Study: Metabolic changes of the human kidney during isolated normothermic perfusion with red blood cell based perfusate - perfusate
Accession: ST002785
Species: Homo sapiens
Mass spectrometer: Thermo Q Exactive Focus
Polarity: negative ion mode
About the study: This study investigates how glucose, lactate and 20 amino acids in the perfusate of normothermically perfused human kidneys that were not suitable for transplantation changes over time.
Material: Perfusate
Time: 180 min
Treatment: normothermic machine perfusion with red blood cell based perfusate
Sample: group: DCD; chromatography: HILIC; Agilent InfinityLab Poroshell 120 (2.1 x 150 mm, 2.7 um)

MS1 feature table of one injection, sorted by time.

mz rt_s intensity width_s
289.087 19 2.4e5 1
138.019 19 1.7e5 10
397.108 19 1.7e5 2
381.113 19 1.6e5 2
113.926 19 1.5e5 2
227.071 19 1.4e5 2
238.913 19 1.3e5 7
163.917 19 1.2e5 2
149.061 19 1.2e5 2
261.839 19 1.1e5 1
337.905 19 1.1e5 1
348.898 19 1.1e5 1
163.040 19 9.5e4 2
100.926 19 9.5e4 2
149.024 19 9.0e4 1
165.055 19 8.9e4 2
415.696 19 8.6e4 2
203.904 19 7.6e4 2
191.108 19 7.5e4 2
197.856 19 6.9e4 2
183.005 19 6.8e4 2
256.820 19 6.4e4 1
163.076 19 6.0e4 2
127.897 19 5.7e4 3
346.993 19 5.1e4 2
297.781 19 5.0e4 3
585.854 19 5.0e4 3
201.056 19 4.8e4 2
131.916 19 4.7e4 2
126.056 19 4.6e4 3
125.929 19 4.5e4 2
179.071 19 4.5e4 2
93.034 19 3.7e4 2
166.914 19 3.7e4 3
137.940 19 3.5e4 2
122.023 19 3.5e4 2
299.776 19 2.8e5 2
514.635 19 2.6e5 2
139.932 19 2.5e5 2
338.760 19 2.5e5 4
219.175 19 2.4e5 12
260.860 19 2.4e5 2
249.970 19 2.4e5 2
204.904 19 2.3e5 2
501.626 19 2.2e5 2
156.895 19 2.2e5 4
159.894 19 2.2e5 3
503.939 19 2.1e5 2
438.686 19 2.1e5 2
319.776 19 2.1e5 3
699.476 19 1.7e5 2
238.836 19 1.7e5 2
338.838 19 1.6e5 2
599.552 19 1.5e5 2
700.476 19 1.5e5 1
497.632 19 1.5e5 2
164.895 19 1.4e5 3
243.066 19 1.4e5 1
141.924 19 1.4e5 2
213.851 19 1.3e5 2
616.554 19 1.3e5 2
661.611 19 1.3e5 1
600.551 19 1.2e5 2
300.979 19 1.2e5 2
189.140 19 1.1e5 72
312.790 19 1.1e5 2
156.945 19 1.1e5 4
202.903 19 1.1e5 2
300.776 19 1.0e5 2
138.890 19 9.8e4 5
200.851 19 9.1e4 3
258.864 19 9.1e4 2
262.818 19 9.0e4 2
257.846 19 8.7e4 4
264.968 19 8.6e4 2
260.818 19 8.2e4 1
200.904 19 7.4e4 2
538.612 19 7.4e4 3
259.864 19 7.3e4 2
301.831 19 7.2e4 5
194.093 19 7.2e4 23
233.825 19 6.8e4 2
697.480 19 6.7e4 2
200.858 19 6.6e4 2
539.611 19 6.3e4 2
412.715 19 5.9e4 2
362.743 19 5.9e4 1
228.067 19 5.9e4 2
100.933 19 5.8e4 2
150.056 19 5.7e4 2
199.076 19 5.6e4 2
206.906 19 5.0e4 2
225.854 19 4.8e4 2
107.426 19 4.6e4 2
112.040 19 4.4e4 4
360.743 19 4.4e4 2
181.014 19 4.4e4 2
425.103 19 4.2e4 2
186.925 19 4.2e4 2
147.056 19 4.2e4 4
211.076 19 4.2e4 2
109.422 19 4.2e4 2
193.087 19 3.8e4 1
597.556 19 3.7e4 2
168.066 19 3.6e4 2
685.776 19 3.3e4 1
201.849 19 3.2e4 2
638.536 19 3.2e4 2
155.071 19 3.1e4 4
334.745 20 1.4e5 3
125.900 20 7.5e4 1
187.051 20 5.8e4 17
436.692 20 5.6e4 2
392.762 20 4.6e4 4
259.819 20 3.7e4 2
156.103 20 3.7e4 27
142.925 20 3.6e4 5
442.701 20 3.1e4 2
239.836 20 3.0e4 4
153.067 20 3.0e4 13
253.794 20 3.0e4 2
87.009 20 2.5e5 2
172.088 20 1.2e5 72
175.124 20 9.0e4 72
235.120 20 7.3e4 72
147.946 20 6.5e4 8
209.130 20 6.0e4 14
155.046 20 4.1e4 7
336.766 20 4.0e4 4
145.051 20 3.6e4 67
195.114 20 3.6e4 15
320.776 20 3.5e4 2
168.050 20 3.1e4 27
96.986 20 8.7e4 4
138.910 20 7.0e4 8
157.006 20 4.7e4 70
333.131 20 4.5e4 70
420.753 20 4.3e4 4
125.900 21 5.8e4 4
292.837 21 1.8e5 9
161.935 21 1.4e5 9
210.125 21 3.0e4 22
293.836 22 3.1e4 8
201.906 22 2.4e5 11
183.097 22 8.1e4 70
192.078 22 4.5e4 69
223.872 22 4.0e4 11
162.931 23 4.1e4 11
221.874 23 5.7e4 13
200.911 23 3.3e4 11
316.890 23 1.4e5 21
156.921 23 1.2e5 14
340.796 23 5.7e4 14
174.887 23 5.1e4 13
338.795 24 5.0e4 11
337.796 24 4.2e4 11
112.001 24 3.7e4 17
315.893 24 3.5e4 9
96.986 24 7.8e4 3
317.890 25 3.8e4 15
196.853 25 5.6e4 50
125.900 25 3.7e4 3
116.963 25 3.0e4 3
83.033 26 9.9e4 71
394.867 26 7.7e4 15
194.856 26 6.2e4 45
162.982 26 5.4e4 69
152.035 27 1.9e5 22
95.980 27 9.0e4 73
151.043 27 4.4e4 44
172.958 28 2.6e5 87
143.916 29 5.2e4 45
87.045 29 2.1e5 46
125.900 29 3.9e4 13
76.970 30 6.0e4 75
238.870 30 4.6e4 27
237.871 31 3.7e4 41
192.911 33 1.4e5 66
240.871 35 5.8e4 37
134.080 35 3.3e4 70
272.883 37 4.6e4 38
287.082 40 6.4e4 64
196.903 40 1.1e5 66
157.976 43 3.4e4 59
125.900 43 3.4e4 5
344.037 45 3.8e4 63
156.012 45 3.4e4 68
235.953 45 3.3e4 46
125.900 46 3.0e4 3
186.077 48 2.9e4 65
100.985 49 5.9e4 64
125.900 51 3.1e4 4
96.986 51 8.9e4 40
142.996 51 2.9e4 67
125.900 53 3.2e4 3
134.973 54 9.2e4 66
371.055 54 4.0e4 50
125.900 56 3.3e4 7
101.981 57 5.7e4 65
276.931 58 5.0e4 62
